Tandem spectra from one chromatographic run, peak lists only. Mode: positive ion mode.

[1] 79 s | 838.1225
```text
mz:622.0289 int:100
mz:217.0974 int:31
mz:144.0845 int:30
mz:623.0327 int:15
mz:145.0860 int:5
mz:218.0994 int:4
mz:540.0139 int:4
mz:624.0430 int:3
mz:477.9875 int:2
mz:621.8127 int:2
mz:227.0834 int:2
mz:218.0777 int:2
mz:146.0941 int:1
mz:540.9941 int:1
mz:132.0824 int:1
mz:188.0696 int:1
mz:172.0898 int:1
mz:622.2532 int:1
mz:143.0741 int:1
mz:317.0898 int:1
mz:329.1720 int:1
```

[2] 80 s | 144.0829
```text
mz:144.0807 int:100
mz:115.0584 int:69
mz:142.0740 int:22
mz:117.0619 int:21
mz:103.0562 int:18
mz:128.0498 int:17
mz:116.0556 int:12
mz:118.0492 int:10
mz:118.0683 int:10
mz:102.0525 int:9
mz:127.0561 int:7
mz:115.9434 int:6
mz:98.8920 int:6
mz:115.0297 int:6
```

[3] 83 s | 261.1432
```text
mz:170.0620 int:100
mz:188.0722 int:60
mz:142.0672 int:30
mz:189.0748 int:14
mz:171.0600 int:10
mz:123.0843 int:7
mz:169.0778 int:7
mz:145.0788 int:7
mz:198.1217 int:7
mz:161.0736 int:6
mz:159.0693 int:6
mz:115.0604 int:6
mz:130.0828 int:5
mz:136.0804 int:5
mz:107.0381 int:5
mz:258.0496 int:5
mz:242.1055 int:5
mz:157.0888 int:5
mz:196.0071 int:5
mz:113.0903 int:5
mz:152.1063 int:5
```

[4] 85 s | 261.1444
```text
mz:170.0620 int:100
mz:188.0706 int:23
mz:142.0670 int:14
mz:171.0662 int:9
mz:197.1258 int:6
mz:145.0843 int:5
mz:244.1219 int:4
mz:160.0813 int:4
mz:143.0758 int:3
mz:118.0674 int:3
mz:141.1086 int:3
mz:176.1149 int:3
mz:154.0813 int:2
mz:217.0919 int:2
mz:140.0450 int:2
mz:169.1414 int:2
mz:146.0815 int:2
mz:96.0488 int:2
mz:118.0410 int:2
mz:198.1178 int:2
```

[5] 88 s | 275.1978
```text
mz:170.1210 int:100
mz:216.1247 int:96
mz:130.0708 int:20
mz:217.1306 int:18
mz:102.0576 int:16
mz:114.0636 int:14
mz:171.1205 int:13
mz:144.0801 int:12
mz:216.0830 int:8
mz:114.0389 int:8
mz:146.0641 int:7
mz:246.0559 int:7
mz:155.0616 int:6
mz:232.1541 int:5
mz:95.0849 int:5
mz:135.0862 int:5
mz:170.0780 int:5
mz:98.0623 int:5
mz:156.0711 int:5
mz:163.0406 int:5
mz:174.0442 int:5
```

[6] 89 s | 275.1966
```text
mz:170.1201 int:100
mz:216.1219 int:66
mz:102.0591 int:15
mz:217.1208 int:14
mz:114.0612 int:13
mz:171.1146 int:12
mz:141.0988 int:10
mz:144.0764 int:7
mz:141.0820 int:6
mz:185.1052 int:6
mz:231.0781 int:6
mz:170.0776 int:6
mz:120.0845 int:5
mz:138.0510 int:5
mz:275.1964 int:5
mz:100.0814 int:5
mz:184.0707 int:5
mz:121.0840 int:5
mz:242.1505 int:5
mz:228.1242 int:5
mz:188.0699 int:4
mz:121.0555 int:4
mz:200.0896 int:4
```

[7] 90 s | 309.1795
```text
mz:204.1013 int:100
mz:250.1091 int:75
mz:205.0740 int:18
mz:120.0845 int:17
mz:103.0591 int:12
mz:205.1131 int:11
mz:251.1001 int:10
mz:186.0923 int:9
mz:131.0555 int:7
mz:176.0893 int:7
mz:162.0798 int:6
mz:175.1556 int:6
mz:165.1060 int:5
mz:110.0623 int:5
mz:187.0999 int:5
mz:239.1105 int:5
mz:259.0168 int:5
mz:194.0643 int:5
mz:189.0466 int:5
```

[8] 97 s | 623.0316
```text
mz:540.0061 int:100
mz:623.0327 int:96
mz:477.9877 int:44
mz:558.0161 int:34
mz:393.9708 int:29
mz:475.9945 int:29
mz:455.9846 int:20
mz:415.9730 int:18
mz:413.9770 int:17
mz:331.9541 int:14
mz:541.0121 int:12
mz:289.9431 int:11
mz:351.9613 int:10
mz:457.9839 int:8
mz:373.9634 int:7
mz:287.9478 int:7
mz:333.9483 int:6
mz:395.9675 int:6
mz:352.9470 int:6
mz:290.9268 int:6
mz:353.9577 int:5
mz:269.9398 int:5
mz:478.9922 int:5
mz:309.9514 int:5
mz:274.9344 int:5
mz:247.9348 int:4
mz:168.0068 int:4
mz:125.9957 int:4
```

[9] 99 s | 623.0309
```text
mz:540.0046 int:100
mz:623.0317 int:86
mz:477.9880 int:42
mz:558.0138 int:32
mz:475.9933 int:24
mz:393.9702 int:21
mz:413.9785 int:19
mz:455.9865 int:18
mz:331.9535 int:15
mz:541.0045 int:12
mz:415.9731 int:12
mz:351.9613 int:11
mz:289.9447 int:8
mz:457.9890 int:7
mz:478.9875 int:6
mz:373.9646 int:6
mz:353.9568 int:6
mz:269.9397 int:5
mz:329.9591 int:5
mz:290.9254 int:5
mz:291.9387 int:5
mz:559.0198 int:5
mz:125.9952 int:4
mz:395.9667 int:4
mz:287.9498 int:4
mz:416.9548 int:4
mz:247.9359 int:4
mz:248.9770 int:4
```

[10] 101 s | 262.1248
```text
mz:170.0627 int:100
mz:188.0722 int:70
mz:142.0678 int:19
mz:107.0528 int:12
mz:120.0833 int:10
mz:171.0604 int:10
mz:189.0393 int:7
mz:189.0753 int:7
mz:153.0714 int:7
mz:118.0639 int:6
mz:215.1176 int:6
mz:119.0505 int:6
mz:145.0818 int:6
mz:154.0786 int:6
mz:157.0824 int:5
mz:203.1006 int:5
mz:124.0564 int:5
mz:136.0755 int:5
mz:159.0922 int:5
mz:108.0592 int:4
mz:156.0766 int:4
mz:115.0870 int:4
mz:122.0694 int:4
mz:214.0617 int:4
mz:146.0676 int:4
mz:151.0769 int:4
```

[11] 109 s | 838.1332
```text
mz:622.0302 int:100
mz:217.0992 int:37
mz:144.0830 int:27
mz:623.0260 int:17
mz:218.0954 int:7
mz:219.0971 int:5
mz:145.0839 int:5
mz:218.1502 int:4
mz:539.9211 int:3
mz:624.0392 int:3
mz:493.1985 int:3
mz:145.0467 int:3
```

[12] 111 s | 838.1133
```text
mz:622.0321 int:100
mz:217.0950 int:25
mz:144.0822 int:23
mz:623.0331 int:23
mz:621.9229 int:10
mz:539.9901 int:6
mz:218.0876 int:4
mz:621.8814 int:4
mz:624.0410 int:3
mz:644.0213 int:3
mz:175.0892 int:3
mz:398.1369 int:3
mz:145.0876 int:3
mz:579.2075 int:3
mz:173.1080 int:3
mz:219.0857 int:3
mz:221.0380 int:3
mz:172.1008 int:3
```

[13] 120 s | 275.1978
```text
mz:216.1247 int:100
mz:170.1175 int:51
mz:188.0731 int:20
mz:141.0916 int:18
mz:114.0623 int:13
mz:144.0876 int:12
mz:217.1249 int:10
mz:158.0692 int:9
mz:202.0910 int:9
mz:128.0747 int:8
mz:132.0851 int:8
mz:191.0894 int:8
mz:184.0701 int:8
mz:117.0756 int:7
mz:170.1587 int:7
mz:203.0914 int:6
mz:219.0602 int:6
mz:122.0750 int:6
mz:102.0589 int:6
mz:142.0744 int:6
mz:229.0459 int:6
mz:185.0642 int:5
```

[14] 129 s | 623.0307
```text
mz:540.0060 int:100
mz:623.0333 int:87
mz:477.9881 int:35
mz:558.0177 int:33
mz:475.9944 int:28
mz:393.9739 int:25
mz:455.9846 int:22
mz:415.9712 int:18
mz:331.9539 int:16
mz:413.9777 int:15
mz:541.0083 int:12
mz:351.9598 int:9
mz:457.9855 int:8
mz:353.9539 int:7
mz:289.9424 int:7
mz:478.9877 int:6
mz:373.9655 int:6
mz:290.9292 int:5
mz:287.9478 int:5
mz:395.9663 int:5
mz:291.9380 int:4
mz:329.9642 int:4
mz:269.9409 int:4
mz:559.0195 int:4
mz:333.9562 int:4
mz:391.9818 int:4
mz:245.9423 int:4
mz:248.9827 int:4
```

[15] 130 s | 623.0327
```text
mz:540.0050 int:100
mz:623.0324 int:88
mz:477.9887 int:41
mz:558.0172 int:37
mz:475.9967 int:24
mz:393.9709 int:23
mz:455.9855 int:21
mz:413.9771 int:17
mz:331.9560 int:16
mz:415.9729 int:13
mz:351.9582 int:13
mz:541.0070 int:11
mz:457.9809 int:8
mz:329.9558 int:7
mz:289.9432 int:7
mz:287.9527 int:6
mz:353.9553 int:6
mz:349.9674 int:6
mz:373.9593 int:5
mz:290.9296 int:5
mz:269.9402 int:5
mz:333.9531 int:5
mz:539.8904 int:5
mz:311.9456 int:5
mz:478.9893 int:4
mz:352.9443 int:4
mz:391.9785 int:4
mz:125.9939 int:4
```

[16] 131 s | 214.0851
```text
mz:144.0830 int:100
mz:169.0858 int:32
mz:143.0734 int:18
mz:198.0964 int:15
mz:170.0992 int:5
mz:142.0712 int:4
mz:117.0724 int:4
mz:168.0912 int:4
mz:103.0583 int:4
mz:155.0629 int:4
mz:140.0410 int:3
mz:115.0354 int:3
mz:167.0564 int:3
mz:195.0560 int:3
mz:104.0509 int:3
mz:154.0635 int:3
mz:169.0198 int:3
```

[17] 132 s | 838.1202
```text
mz:622.0299 int:100
mz:217.0990 int:29
mz:144.0800 int:28
mz:623.0320 int:16
mz:218.0957 int:6
mz:540.0045 int:4
mz:624.0333 int:4
mz:644.0022 int:4
mz:167.0374 int:4
mz:621.8594 int:4
mz:219.1168 int:3
mz:558.0311 int:3
mz:356.0625 int:3
mz:378.1039 int:2
mz:328.1675 int:2
mz:171.0971 int:2
mz:138.0643 int:2
```

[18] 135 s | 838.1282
```text
mz:622.0295 int:100
mz:144.0827 int:39
mz:217.0988 int:29
mz:623.0367 int:13
mz:621.9240 int:5
mz:539.9954 int:4
mz:145.0869 int:4
mz:218.0977 int:3
mz:622.9521 int:3
mz:299.0697 int:2
mz:624.0626 int:2
mz:477.9696 int:2
mz:439.0306 int:2
mz:486.1814 int:1
mz:620.4899 int:1
mz:225.0456 int:1
mz:513.0878 int:1
mz:622.8874 int:1
```

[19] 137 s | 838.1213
```text
mz:622.0335 int:100
mz:217.0981 int:47
mz:144.0845 int:26
mz:623.0327 int:17
mz:218.0948 int:8
mz:622.9608 int:3
mz:624.0331 int:3
mz:219.0673 int:3
mz:621.7360 int:2
mz:622.9082 int:2
mz:539.9941 int:2
mz:219.1019 int:2
mz:144.0406 int:2
mz:145.0543 int:2
mz:643.1814 int:2
mz:533.0305 int:2
mz:575.2060 int:1
mz:648.1633 int:1
```

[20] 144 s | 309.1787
```text
mz:204.1031 int:100
mz:250.1130 int:60
mz:103.0566 int:18
mz:251.1198 int:16
mz:205.1100 int:13
mz:131.0402 int:12
mz:186.0864 int:10
mz:251.0950 int:10
mz:279.0475 int:9
mz:105.0306 int:9
mz:120.0832 int:9
mz:180.0779 int:9
mz:156.0785 int:7
mz:144.0787 int:6
mz:206.1213 int:6
mz:126.0225 int:6
mz:123.0632 int:6
mz:168.0632 int:6
mz:137.0968 int:5
mz:149.0365 int:5
mz:102.0910 int:5
mz:142.9881 int:5
```

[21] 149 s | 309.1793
```text
mz:204.1059 int:100
mz:250.1051 int:50
mz:205.1081 int:11
mz:103.0572 int:11
mz:120.0838 int:8
mz:107.0535 int:8
mz:187.0979 int:7
mz:131.0503 int:7
mz:251.1073 int:6
mz:248.1267 int:5
mz:146.0584 int:5
mz:180.0515 int:5
mz:144.0827 int:4
mz:150.0666 int:4
mz:186.0869 int:4
mz:251.0551 int:4
mz:220.1406 int:4
mz:221.1214 int:4
mz:199.0883 int:4
mz:137.0908 int:4
mz:223.0866 int:4
mz:219.1427 int:3
mz:220.0975 int:3
mz:293.0443 int:3
mz:183.1384 int:3
mz:184.8758 int:3
mz:178.0872 int:3
mz:101.0629 int:3
```

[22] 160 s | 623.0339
```text
mz:540.0061 int:100
mz:623.0325 int:90
mz:558.0162 int:37
mz:477.9912 int:34
mz:393.9707 int:24
mz:475.9922 int:22
mz:455.9889 int:19
mz:415.9701 int:17
mz:331.9527 int:14
mz:413.9793 int:12
mz:541.0093 int:12
mz:289.9446 int:10
mz:351.9602 int:9
mz:290.9287 int:6
mz:457.9784 int:6
mz:395.9662 int:6
mz:353.9509 int:6
mz:478.9818 int:5
mz:416.9604 int:5
mz:269.9409 int:5
mz:329.9591 int:5
mz:557.9508 int:5
mz:391.9760 int:5
mz:291.9372 int:5
mz:287.9502 int:5
mz:247.9350 int:4
mz:311.9470 int:4
mz:373.9606 int:4
```

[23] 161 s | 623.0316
```text
mz:540.0053 int:100
mz:623.0313 int:84
mz:477.9915 int:45
mz:558.0167 int:36
mz:393.9667 int:24
mz:475.9920 int:22
mz:455.9880 int:21
mz:331.9532 int:14
mz:413.9729 int:13
mz:415.9665 int:13
mz:351.9597 int:12
mz:541.0133 int:10
mz:457.9854 int:9
mz:125.9952 int:8
mz:289.9391 int:7
mz:291.9390 int:6
mz:391.9775 int:5
mz:559.0275 int:5
mz:311.9456 int:5
mz:373.9639 int:5
mz:353.9578 int:5
mz:333.9503 int:4
mz:478.9825 int:4
mz:247.9310 int:4
mz:395.9659 int:4
mz:267.9403 int:4
mz:290.9303 int:4
mz:411.9785 int:4
```

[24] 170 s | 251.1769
```text
mz:251.1758 int:100
mz:137.1117 int:47
mz:136.0969 int:5
mz:138.1146 int:5
mz:236.0830 int:4
mz:112.0887 int:4
mz:135.0885 int:3
mz:164.1338 int:3
mz:120.0887 int:3
mz:95.0420 int:3
mz:96.0712 int:3
mz:192.1382 int:3
mz:131.0510 int:3
mz:182.0698 int:3
mz:153.0610 int:3
mz:163.1314 int:3
mz:249.1571 int:3
```

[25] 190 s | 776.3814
```text
mz:516.2297 int:100
mz:517.2363 int:35
mz:419.1750 int:19
mz:498.2224 int:9
mz:518.2374 int:9
mz:387.1870 int:8
mz:261.1512 int:7
mz:185.0954 int:7
mz:776.3823 int:6
mz:420.1861 int:6
mz:341.1784 int:6
mz:628.9395 int:6
mz:235.0898 int:6
mz:250.0858 int:6
mz:710.3079 int:5
mz:369.1971 int:5
mz:233.1548 int:5
mz:246.1797 int:5
mz:518.2112 int:5
mz:157.0998 int:5
mz:195.1239 int:5
mz:555.0414 int:5
mz:130.0876 int:5
mz:519.1915 int:5
mz:711.2356 int:5
mz:381.0723 int:4
mz:115.0921 int:4
mz:550.2267 int:4
```

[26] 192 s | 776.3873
```text
mz:516.2278 int:100
mz:517.2244 int:33
mz:419.1690 int:22
mz:261.1650 int:10
mz:516.1134 int:8
mz:518.2223 int:7
mz:419.1161 int:6
mz:387.1875 int:5
mz:604.2575 int:5
mz:269.1877 int:5
mz:354.1371 int:5
mz:195.1110 int:5
mz:201.0989 int:5
mz:378.1130 int:5
mz:551.5613 int:5
mz:282.1325 int:5
mz:312.1754 int:5
mz:552.2997 int:5
mz:136.0463 int:5
mz:334.2341 int:5
mz:358.2154 int:5
mz:229.0530 int:4
mz:290.1274 int:4
mz:228.0923 int:4
mz:235.1055 int:4
mz:322.1443 int:4
mz:610.8693 int:4
mz:730.3124 int:4
```

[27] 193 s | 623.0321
```text
mz:623.0320 int:100
mz:540.0056 int:100
mz:477.9887 int:37
mz:558.0139 int:32
mz:475.9943 int:28
mz:393.9724 int:26
mz:455.9853 int:24
mz:413.9787 int:17
mz:415.9760 int:17
mz:541.0146 int:11
mz:331.9557 int:11
mz:351.9577 int:10
mz:289.9427 int:10
mz:329.9565 int:7
mz:457.9807 int:7
mz:353.9560 int:6
mz:373.9603 int:6
mz:125.9938 int:6
mz:333.9474 int:5
mz:354.9370 int:5
mz:411.9790 int:5
mz:478.9818 int:5
mz:290.9265 int:5
mz:559.0234 int:4
mz:269.9388 int:4
mz:311.9516 int:4
mz:309.9540 int:4
mz:395.9609 int:4
```

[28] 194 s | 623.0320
```text
mz:540.0053 int:100
mz:623.0305 int:85
mz:477.9882 int:40
mz:558.0164 int:39
mz:393.9692 int:27
mz:475.9928 int:25
mz:455.9868 int:24
mz:415.9745 int:16
mz:541.0085 int:15
mz:331.9563 int:15
mz:413.9727 int:15
mz:351.9561 int:12
mz:457.9878 int:8
mz:290.9281 int:7
mz:287.9510 int:7
mz:291.9346 int:6
mz:289.9464 int:6
mz:269.9370 int:6
mz:333.9489 int:6
mz:353.9529 int:6
mz:309.9504 int:5
mz:478.9821 int:5
mz:352.9451 int:5
mz:373.9631 int:5
mz:395.9656 int:5
mz:329.9627 int:5
mz:125.9944 int:4
mz:494.0022 int:4
```

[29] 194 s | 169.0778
```text
mz:169.0789 int:100
mz:115.0568 int:19
mz:142.0755 int:4
mz:116.0611 int:2
mz:141.0621 int:2
mz:143.0446 int:1
mz:161.0739 int:1
mz:103.0514 int:1
mz:133.0418 int:1
mz:155.0675 int:1
mz:113.9640 int:1
mz:137.0964 int:1
mz:167.0343 int:1
```

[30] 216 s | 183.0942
```text
mz:183.0940 int:100
mz:115.0589 int:13
mz:168.0666 int:5
mz:142.0638 int:4
mz:139.0771 int:2
mz:181.0829 int:2
mz:124.0487 int:1
mz:154.0715 int:1
mz:156.0810 int:1
mz:167.0624 int:1
mz:140.0528 int:1
mz:96.9983 int:1
mz:116.0593 int:1
mz:110.0786 int:1
mz:155.0743 int:1
mz:143.0683 int:1
mz:169.0392 int:1
mz:110.0659 int:1
mz:118.0683 int:1
mz:118.0831 int:1
mz:129.0701 int:1
mz:145.0633 int:1
mz:110.9471 int:1
mz:148.0886 int:1
```

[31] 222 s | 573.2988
```text
mz:573.2991 int:100
mz:448.2866 int:11
mz:535.2516 int:6
mz:571.2977 int:6
mz:571.2573 int:5
mz:449.3023 int:4
mz:126.0230 int:3
mz:420.2847 int:3
mz:449.2492 int:3
mz:235.1450 int:3
mz:233.1477 int:3
mz:536.2621 int:2
mz:484.2305 int:2
mz:448.2094 int:2
mz:199.1135 int:2
mz:447.3026 int:2
mz:516.1815 int:2
mz:337.2556 int:2
mz:234.1443 int:2
mz:395.2027 int:2
mz:189.1281 int:2
mz:213.1308 int:2
mz:450.2308 int:2
mz:244.1223 int:2
mz:215.1064 int:2
mz:281.0648 int:2
mz:255.2150 int:1
mz:136.0798 int:1
```

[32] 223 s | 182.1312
```text
mz:139.0764 int:100
mz:124.0550 int:50
mz:182.1288 int:17
mz:140.0875 int:15
mz:126.0650 int:11
mz:115.0586 int:8
mz:139.0407 int:7
mz:138.0742 int:6
mz:130.0519 int:5
mz:153.0885 int:5
mz:132.0734 int:4
mz:134.0427 int:4
mz:130.0832 int:4
mz:114.0662 int:4
mz:103.0428 int:3
mz:140.1136 int:3
```

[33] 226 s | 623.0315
```text
mz:540.0082 int:100
mz:623.0303 int:82
mz:477.9891 int:33
mz:558.0175 int:29
mz:455.9885 int:21
mz:475.9942 int:20
mz:393.9666 int:16
mz:413.9754 int:16
mz:415.9715 int:14
mz:541.0063 int:11
mz:331.9546 int:10
mz:351.9620 int:10
mz:289.9429 int:8
mz:478.9932 int:5
mz:457.9873 int:5
mz:353.9575 int:5
mz:416.9656 int:5
mz:287.9490 int:4
mz:290.9302 int:4
mz:395.9657 int:4
mz:291.9412 int:4
mz:373.9613 int:4
mz:245.9419 int:4
mz:125.9941 int:4
mz:247.9323 int:3
mz:391.9630 int:3
mz:329.9550 int:3
mz:267.9396 int:3
```

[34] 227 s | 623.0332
```text
mz:540.0067 int:100
mz:623.0319 int:93
mz:477.9896 int:37
mz:558.0159 int:31
mz:393.9672 int:21
mz:475.9924 int:21
mz:455.9829 int:20
mz:413.9768 int:16
mz:415.9724 int:15
mz:541.0063 int:12
mz:331.9509 int:11
mz:351.9605 int:8
mz:457.9790 int:7
mz:478.9866 int:6
mz:287.9464 int:5
mz:373.9638 int:5
mz:395.9551 int:5
mz:269.9401 int:5
mz:329.9531 int:5
mz:289.9393 int:4
mz:411.9878 int:4
mz:353.9490 int:4
mz:349.9584 int:4
mz:414.9665 int:4
mz:496.0025 int:4
mz:125.9976 int:4
mz:291.9324 int:4
mz:290.9208 int:4
```

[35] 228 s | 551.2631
```text
mz:551.2602 int:100
mz:549.3013 int:47
mz:398.2484 int:26
mz:424.2790 int:16
mz:126.0262 int:11
mz:426.2823 int:10
mz:531.2833 int:9
mz:193.0910 int:7
mz:148.0083 int:6
mz:399.2519 int:6
mz:187.1528 int:6
mz:194.0992 int:5
mz:425.2864 int:5
mz:534.2148 int:5
mz:516.2072 int:4
mz:532.2980 int:4
mz:533.2906 int:4
mz:513.2555 int:4
mz:548.2820 int:4
mz:535.2156 int:4
mz:163.1463 int:3
mz:166.0744 int:3
mz:175.1475 int:3
mz:400.2637 int:3
mz:154.0735 int:3
mz:157.1058 int:3
mz:427.2902 int:3
mz:144.1031 int:3
```

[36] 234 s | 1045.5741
```text
mz:478.2615 int:100
mz:480.2744 int:46
mz:496.2710 int:46
mz:460.2502 int:40
mz:462.2656 int:36
mz:514.2829 int:32
mz:479.2654 int:31
mz:498.2830 int:20
mz:532.2956 int:17
mz:271.2059 int:15
mz:481.2783 int:13
mz:497.2749 int:13
mz:253.1932 int:13
mz:461.2507 int:11
mz:516.2969 int:11
mz:463.2697 int:10
mz:515.2844 int:10
mz:494.2557 int:9
mz:335.2359 int:9
mz:476.2444 int:7
mz:538.2826 int:7
mz:512.2675 int:6
mz:536.2609 int:5
mz:337.2531 int:5
mz:307.2436 int:5
mz:533.3021 int:5
mz:255.2106 int:5
mz:272.2077 int:4
```

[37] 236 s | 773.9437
```text
mz:480.2761 int:100
mz:481.2794 int:30
mz:498.2863 int:13
mz:462.2654 int:10
mz:482.2762 int:9
mz:516.2974 int:6
mz:499.2901 int:4
mz:463.2698 int:3
mz:337.2513 int:2
mz:517.3002 int:2
mz:483.2797 int:2
mz:460.2498 int:1
mz:201.1663 int:1
mz:500.2903 int:1
mz:478.2600 int:1
mz:255.2121 int:1
mz:224.0610 int:1
```

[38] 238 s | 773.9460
```text
mz:480.2762 int:100
mz:481.2797 int:28
mz:498.2863 int:15
mz:462.2663 int:10
mz:482.2770 int:9
mz:516.2980 int:7
mz:499.2903 int:4
mz:463.2704 int:3
mz:337.2523 int:2
mz:517.3000 int:2
mz:483.2792 int:2
mz:500.2878 int:2
mz:201.1640 int:1
mz:255.2120 int:1
```

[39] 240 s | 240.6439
```text
mz:126.0260 int:100
mz:147.1192 int:30
mz:161.1350 int:29
mz:108.0161 int:25
mz:159.1212 int:22
mz:107.0880 int:17
mz:145.1036 int:17
mz:105.0732 int:16
mz:135.1213 int:15
mz:121.1046 int:15
mz:131.0890 int:14
mz:133.1054 int:14
mz:173.1341 int:14
mz:119.0882 int:13
mz:185.1354 int:12
mz:199.1483 int:12
mz:201.1656 int:10
mz:187.1504 int:9
mz:109.1051 int:9
mz:227.1794 int:8
mz:149.1313 int:8
mz:213.1638 int:8
mz:175.1529 int:8
mz:95.0907 int:7
mz:143.0890 int:7
mz:157.1028 int:6
mz:128.0206 int:6
mz:171.1185 int:6
```

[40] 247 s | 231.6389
```text
mz:126.0255 int:100
mz:159.1206 int:23
mz:147.1193 int:18
mz:108.0160 int:16
mz:145.1036 int:15
mz:105.0752 int:13
mz:173.1346 int:11
mz:161.1352 int:10
mz:119.0884 int:10
mz:131.0889 int:10
mz:185.1347 int:9
mz:107.0901 int:9
mz:133.1040 int:9
mz:199.1513 int:7
mz:171.1186 int:7
mz:187.1499 int:7
mz:157.1035 int:7
mz:135.1205 int:6
mz:143.0858 int:6
mz:121.1056 int:6
mz:169.1044 int:6
mz:175.1148 int:6
mz:161.0996 int:5
mz:213.1651 int:5
mz:183.1184 int:5
mz:128.0222 int:5
mz:201.1641 int:4
mz:109.1064 int:4
```

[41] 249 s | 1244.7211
```text
mz:462.2655 int:100
mz:498.2870 int:89
mz:995.5724 int:62
mz:480.2763 int:56
mz:996.5737 int:37
mz:463.2705 int:32
mz:499.2905 int:26
mz:481.2796 int:17
mz:997.5774 int:17
mz:464.2676 int:11
mz:500.2879 int:10
mz:337.2534 int:8
mz:977.5626 int:8
mz:998.5804 int:7
mz:482.2788 int:6
mz:978.5651 int:5
mz:462.1615 int:4
mz:208.0640 int:3
mz:979.5696 int:3
mz:338.2568 int:2
mz:516.3002 int:2
mz:465.2710 int:2
mz:501.2904 int:2
mz:993.5642 int:2
mz:999.5851 int:2
mz:959.5496 int:1
mz:460.2447 int:1
mz:994.5672 int:1
```

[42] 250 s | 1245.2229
```text
mz:995.5734 int:100
mz:462.2656 int:60
mz:996.5750 int:60
mz:480.2757 int:50
mz:997.5786 int:35
mz:498.2858 int:23
mz:463.2683 int:18
mz:481.2793 int:16
mz:998.5830 int:15
mz:464.2760 int:13
mz:977.5608 int:11
mz:482.2846 int:10
mz:499.2904 int:7
mz:999.5842 int:6
mz:978.5699 int:5
mz:500.2927 int:4
mz:979.5684 int:4
mz:465.2791 int:3
mz:337.2523 int:3
mz:255.2106 int:3
mz:483.2911 int:3
mz:993.5559 int:2
mz:1000.5916 int:2
mz:980.5637 int:2
mz:496.2776 int:2
mz:997.3600 int:1
mz:994.5585 int:1
mz:996.2751 int:1
```

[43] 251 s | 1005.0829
```text
mz:464.2809 int:100
mz:480.2768 int:94
mz:462.2657 int:70
mz:465.2847 int:54
mz:482.2900 int:43
mz:466.2839 int:31
mz:498.2850 int:29
mz:463.2693 int:25
mz:481.2783 int:24
mz:995.5736 int:24
mz:500.3010 int:19
mz:483.2929 int:19
mz:478.2612 int:19
mz:516.3000 int:16
mz:996.5787 int:15
mz:997.5832 int:15
mz:467.2851 int:13
mz:484.2954 int:12
mz:522.2846 int:11
mz:520.2703 int:9
mz:499.2896 int:9
mz:501.3014 int:7
mz:255.2098 int:7
mz:998.5909 int:7
mz:479.2624 int:6
mz:517.3022 int:5
mz:999.6004 int:5
mz:337.2523 int:4
```

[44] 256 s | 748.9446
```text
mz:464.2808 int:100
mz:465.2848 int:30
mz:462.2652 int:21
mz:482.2907 int:12
mz:466.2836 int:9
mz:480.2757 int:7
mz:255.2116 int:7
mz:463.2691 int:6
mz:483.2942 int:3
mz:339.2686 int:3
mz:337.2515 int:3
mz:481.2803 int:3
mz:208.0661 int:2
mz:201.1651 int:2
mz:467.2820 int:2
mz:500.3025 int:2
mz:126.0250 int:2
mz:215.1809 int:1
mz:256.2133 int:1
mz:309.2589 int:1
mz:149.1342 int:1
mz:314.1423 int:1
mz:175.1496 int:1
mz:484.2941 int:1
```

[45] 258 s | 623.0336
```text
mz:540.0059 int:100
mz:623.0320 int:98
mz:477.9915 int:40
mz:558.0179 int:37
mz:475.9939 int:27
mz:455.9886 int:24
mz:393.9691 int:22
mz:415.9730 int:15
mz:413.9764 int:14
mz:541.0087 int:14
mz:331.9536 int:12
mz:351.9600 int:9
mz:457.9840 int:7
mz:289.9429 int:6
mz:353.9554 int:6
mz:329.9609 int:5
mz:395.9669 int:5
mz:269.9398 int:5
mz:287.9476 int:5
mz:478.9858 int:5
mz:349.9622 int:5
mz:290.9261 int:4
mz:559.0154 int:4
mz:373.9635 int:4
mz:291.9408 int:4
mz:333.9485 int:4
```

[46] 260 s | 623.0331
```text
mz:540.0051 int:100
mz:623.0307 int:97
mz:477.9877 int:43
mz:558.0172 int:33
mz:393.9707 int:26
mz:475.9947 int:22
mz:455.9865 int:21
mz:413.9768 int:18
mz:415.9728 int:17
mz:541.0099 int:13
mz:331.9526 int:12
mz:351.9595 int:9
mz:289.9435 int:8
mz:457.9833 int:7
mz:287.9514 int:7
mz:478.9870 int:6
mz:395.9715 int:5
mz:353.9560 int:5
mz:373.9647 int:5
mz:559.0147 int:4
mz:292.9262 int:4
mz:125.9955 int:4
mz:291.9381 int:4
mz:329.9592 int:4
mz:290.9286 int:4
mz:411.9825 int:4
mz:394.9733 int:4
mz:333.9482 int:4
```

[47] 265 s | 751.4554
```text
mz:464.2815 int:100
mz:465.2842 int:33
mz:462.2666 int:14
mz:482.2925 int:11
mz:466.2836 int:10
mz:463.2691 int:5
mz:255.2119 int:5
mz:480.2766 int:5
mz:483.2958 int:4
mz:339.2686 int:4
mz:467.2827 int:2
mz:337.2523 int:2
mz:201.1665 int:2
mz:208.0662 int:2
mz:500.3008 int:2
mz:481.2805 int:2
mz:126.0260 int:2
mz:256.2149 int:1
mz:215.1821 int:1
mz:484.2922 int:1
mz:340.2692 int:1
mz:175.1515 int:1
mz:321.2586 int:1
mz:149.1356 int:1
mz:189.1658 int:1
```

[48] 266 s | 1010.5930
```text
mz:464.2809 int:100
mz:522.2863 int:72
mz:482.2898 int:43
mz:465.2829 int:33
mz:523.2903 int:23
mz:480.2751 int:18
mz:500.3037 int:17
mz:483.2981 int:14
mz:462.2677 int:12
mz:466.2799 int:9
mz:524.2885 int:9
mz:504.2747 int:8
mz:999.6071 int:7
mz:498.2867 int:6
mz:997.5903 int:6
mz:484.2979 int:5
mz:501.3004 int:5
mz:481.2809 int:5
mz:463.2718 int:4
mz:478.2651 int:4
mz:1000.6055 int:4
mz:516.2982 int:3
mz:505.2744 int:3
mz:998.5904 int:3
mz:520.2742 int:3
mz:467.2770 int:3
mz:486.2653 int:2
mz:502.3105 int:2
```

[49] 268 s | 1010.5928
```text
mz:464.2819 int:100
mz:522.2862 int:77
mz:482.2921 int:43
mz:465.2853 int:34
mz:480.2773 int:23
mz:523.2911 int:21
mz:500.3025 int:17
mz:462.2674 int:13
mz:483.2964 int:12
mz:466.2858 int:10
mz:504.2743 int:10
mz:498.2878 int:7
mz:999.6031 int:6
mz:524.2819 int:6
mz:481.2817 int:5
mz:997.5944 int:5
mz:463.2669 int:4
mz:484.2943 int:4
mz:501.3076 int:4
mz:1000.6017 int:4
mz:478.2625 int:3
mz:516.2972 int:3
mz:998.5615 int:3
mz:522.1700 int:3
mz:1001.5895 int:3
mz:486.2685 int:3
mz:505.2746 int:3
mz:467.2801 int:2
```

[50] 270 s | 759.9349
```text
mz:464.2802 int:100
mz:522.2831 int:51
mz:465.2851 int:31
mz:486.2627 int:23
mz:504.2727 int:22
mz:462.2666 int:19
mz:480.2747 int:17
mz:482.2913 int:13
mz:523.2864 int:11
mz:466.2813 int:9
mz:505.2776 int:8
mz:255.2126 int:8
mz:463.2707 int:8
mz:487.2658 int:7
mz:483.2961 int:6
mz:337.2562 int:5
mz:481.2811 int:5
mz:520.2700 int:4
mz:148.0039 int:4
mz:339.2692 int:4
mz:524.2888 int:4
mz:488.2695 int:3
mz:500.3021 int:3
mz:256.2141 int:2
mz:201.1688 int:2
mz:521.2784 int:2
mz:506.2784 int:2
mz:208.0635 int:2
```

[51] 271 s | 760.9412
```text
mz:464.2808 int:100
mz:522.2828 int:48
mz:465.2857 int:32
mz:504.2740 int:23
mz:486.2641 int:19
mz:462.2680 int:18
mz:482.2933 int:12
mz:523.2881 int:11
mz:480.2763 int:11
mz:466.2837 int:9
mz:487.2707 int:8
mz:463.2725 int:6
mz:255.2117 int:6
mz:505.2754 int:6
mz:524.2812 int:5
mz:481.2769 int:4
mz:500.3094 int:4
mz:483.2918 int:4
mz:520.2689 int:4
mz:148.0078 int:3
mz:337.2502 int:3
mz:506.2823 int:3
mz:339.2665 int:3
mz:502.2623 int:3
mz:208.0642 int:2
mz:462.2012 int:2
mz:488.2645 int:2
mz:525.2858 int:2
```

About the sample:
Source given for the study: animalia
MS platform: maXis
Preparation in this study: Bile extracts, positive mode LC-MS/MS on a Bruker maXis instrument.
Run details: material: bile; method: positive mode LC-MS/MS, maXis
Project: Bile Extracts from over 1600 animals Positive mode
